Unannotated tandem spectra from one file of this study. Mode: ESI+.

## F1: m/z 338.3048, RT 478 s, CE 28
**major (over 15%)** 338.304 60.045

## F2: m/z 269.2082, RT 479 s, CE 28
**major (over 15%)** 269.208 250.158

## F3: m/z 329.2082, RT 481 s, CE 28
**major (over 15%)** 329.208

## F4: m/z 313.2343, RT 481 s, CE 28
**major (over 15%)** 313.234

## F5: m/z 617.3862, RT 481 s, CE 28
**major (over 15%)** 617.386 525.339 277.089

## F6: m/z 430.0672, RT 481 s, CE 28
**major (over 15%)** 248.993 91.057 73.047

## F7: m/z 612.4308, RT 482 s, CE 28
**major (over 15%)** 249.258 95.085 93.055

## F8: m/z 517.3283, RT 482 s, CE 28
**major (over 15%)** 517.328

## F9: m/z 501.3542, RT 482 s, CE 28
**minor (up to 15%)** 337.269
**major (over 15%)** 501.354

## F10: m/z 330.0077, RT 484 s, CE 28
**minor (up to 15%)** 275.002
**major (over 15%)** 330.007

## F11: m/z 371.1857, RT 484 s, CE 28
**major (over 15%)** 348.170 330.159 312.149 232.050 218.034 173.010 154.018

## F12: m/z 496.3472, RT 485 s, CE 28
**major (over 15%)** 480.288 317.268 299.257 247.132 171.117

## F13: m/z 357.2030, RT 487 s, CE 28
**major (over 15%)** 357.203 257.150

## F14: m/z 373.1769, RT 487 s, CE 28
**major (over 15%)** 373.177

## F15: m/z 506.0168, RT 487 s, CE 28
**major (over 15%)** 506.017 402.111 178.952 164.025 105.033

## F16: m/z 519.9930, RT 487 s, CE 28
**major (over 15%)** 176.955

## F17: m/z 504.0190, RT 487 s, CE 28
**minor (up to 15%)** 220.053 142.043
**major (over 15%)** 504.018 402.111 176.954 164.025 105.033

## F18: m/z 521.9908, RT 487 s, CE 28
**major (over 15%)** 178.952 105.033

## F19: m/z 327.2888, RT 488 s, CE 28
**major (over 15%)** 247.132 189.127 171.117 80.050

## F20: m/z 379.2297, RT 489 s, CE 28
**major (over 15%)** 379.229 137.041 93.070 81.070 79.054 67.054

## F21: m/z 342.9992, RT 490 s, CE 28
**minor (up to 15%)** 106.037
**major (over 15%)** 178.952 105.033

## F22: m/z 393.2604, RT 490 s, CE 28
**minor (up to 15%)** 392.338
**major (over 15%)** 393.260

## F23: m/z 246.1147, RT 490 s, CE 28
**major (over 15%)** 246.114 245.107

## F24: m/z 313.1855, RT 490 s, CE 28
**major (over 15%)** 295.242 280.235 263.154 250.192 176.156 175.148 161.132 157.988 147.117 139.988 134.972 119.085 116.962 107.086 95.086

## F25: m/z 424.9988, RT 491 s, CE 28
**major (over 15%)** 89.060

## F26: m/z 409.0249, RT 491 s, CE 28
**minor (up to 15%)** 307.116
**major (over 15%)** 409.025 125.060 105.033

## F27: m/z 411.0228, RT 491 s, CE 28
**major (over 15%)** 411.022 125.060 105.034

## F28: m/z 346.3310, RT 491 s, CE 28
**major (over 15%)** 346.331 298.309

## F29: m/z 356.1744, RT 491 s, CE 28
**minor (up to 15%)** 135.116 121.101 95.086
**major (over 15%)** 356.175 338.164 262.061 190.003 189.006 167.036 91.058 81.070

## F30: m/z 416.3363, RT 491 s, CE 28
**major (over 15%)** 255.210

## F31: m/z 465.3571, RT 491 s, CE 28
**major (over 15%)** 465.357 291.230 139.111 81.070 69.070 55.018

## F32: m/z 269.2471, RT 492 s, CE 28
**major (over 15%)** 69.070 57.070

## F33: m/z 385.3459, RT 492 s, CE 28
**major (over 15%)** 385.346 95.086 81.070

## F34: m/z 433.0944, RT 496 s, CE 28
**major (over 15%)** 201.054 139.039 105.033 97.028

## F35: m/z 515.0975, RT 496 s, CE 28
**major (over 15%)** 515.099 321.096 139.039 105.034 97.028

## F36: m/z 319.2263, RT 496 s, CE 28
**major (over 15%)** 319.225 301.215 255.210

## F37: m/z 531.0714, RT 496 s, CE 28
**major (over 15%)** 531.071 321.097 139.039 105.034 97.028

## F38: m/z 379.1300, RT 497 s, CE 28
**major (over 15%)** 379.129

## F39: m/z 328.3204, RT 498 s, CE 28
**major (over 15%)** 311.314 310.310

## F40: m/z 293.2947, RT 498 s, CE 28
**major (over 15%)** 293.294

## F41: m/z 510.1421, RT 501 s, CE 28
**major (over 15%)** 433.094 201.054 139.039 105.033 97.028

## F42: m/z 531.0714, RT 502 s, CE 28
**major (over 15%)** 531.072 359.052 105.033 97.028

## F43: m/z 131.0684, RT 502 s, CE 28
**major (over 15%)** 131.068 103.054

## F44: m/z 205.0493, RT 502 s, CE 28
**major (over 15%)** 205.049 147.044

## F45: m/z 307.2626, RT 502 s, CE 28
**major (over 15%)** 307.261 290.112 251.200 237.184 223.169 109.101 95.086 81.070 69.070 57.070

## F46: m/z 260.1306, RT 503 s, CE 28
**minor (up to 15%)** 245.107 244.099 237.166 217.140 143.073
**major (over 15%)** 260.127 130.065

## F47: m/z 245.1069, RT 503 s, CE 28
**minor (up to 15%)** 218.096
**major (over 15%)** 245.107

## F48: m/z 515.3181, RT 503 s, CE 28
**minor (up to 15%)** 498.299 480.288 247.132 171.116
**major (over 15%)** 515.318

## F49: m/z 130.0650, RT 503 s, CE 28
**major (over 15%)** 130.065

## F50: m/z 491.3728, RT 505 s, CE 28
**major (over 15%)** 491.374 130.050 69.070

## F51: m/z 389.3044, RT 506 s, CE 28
**major (over 15%)** 371.294

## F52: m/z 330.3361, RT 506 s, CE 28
**major (over 15%)** 330.336 312.325 60.045

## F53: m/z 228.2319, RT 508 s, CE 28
**minor (up to 15%)** 88.076
**major (over 15%)** 228.232

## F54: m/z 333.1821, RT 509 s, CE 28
**major (over 15%)** 333.180

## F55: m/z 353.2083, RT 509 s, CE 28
**major (over 15%)** 353.206

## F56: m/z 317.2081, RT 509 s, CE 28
**major (over 15%)** 317.208

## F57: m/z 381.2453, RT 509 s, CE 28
**major (over 15%)** 381.244 137.042 118.086 72.081

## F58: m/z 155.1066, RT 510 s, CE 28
**major (over 15%)** 149.961 133.974 130.062 115.964 113.964 111.080 109.101 74.097 67.055 51.940

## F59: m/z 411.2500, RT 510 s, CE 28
**major (over 15%)** 411.249

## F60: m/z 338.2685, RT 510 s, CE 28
**major (over 15%)** 338.269 317.140 316.140 310.274 296.257 294.123 293.124 207.099

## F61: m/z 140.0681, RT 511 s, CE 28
**major (over 15%)** 140.068 116.972 74.097

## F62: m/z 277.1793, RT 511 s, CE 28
**minor (up to 15%)** 236.172
**major (over 15%)** 277.179 235.169

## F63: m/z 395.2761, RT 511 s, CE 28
**major (over 15%)** 395.276

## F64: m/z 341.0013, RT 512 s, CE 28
**minor (up to 15%)** 178.952 106.037
**major (over 15%)** 176.954 105.033

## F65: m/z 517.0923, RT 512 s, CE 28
**major (over 15%)** 517.092

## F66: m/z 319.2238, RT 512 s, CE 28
**minor (up to 15%)** 318.211
**major (over 15%)** 319.224

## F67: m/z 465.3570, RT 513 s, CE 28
**major (over 15%)** 465.357 171.116 95.085 89.060

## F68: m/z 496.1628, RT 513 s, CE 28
**major (over 15%)** 433.094 201.054 139.039 105.033 97.028

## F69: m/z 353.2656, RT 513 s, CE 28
**minor (up to 15%)** 270.066 269.069 199.025 155.961 145.016 131.000
**major (over 15%)** 353.265 203.021 190.003 189.005 185.011 175.987 174.990

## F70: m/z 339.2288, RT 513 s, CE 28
**major (over 15%)** 190.003 189.006

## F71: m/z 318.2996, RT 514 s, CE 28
**major (over 15%)** 283.262

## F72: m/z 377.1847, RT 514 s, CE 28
**major (over 15%)** 377.184

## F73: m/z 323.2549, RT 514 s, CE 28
**minor (up to 15%)** 306.279
**major (over 15%)** 323.255 264.268

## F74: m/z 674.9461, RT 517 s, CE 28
**major (over 15%)** 674.945 557.064 321.095 139.039 105.033 97.028
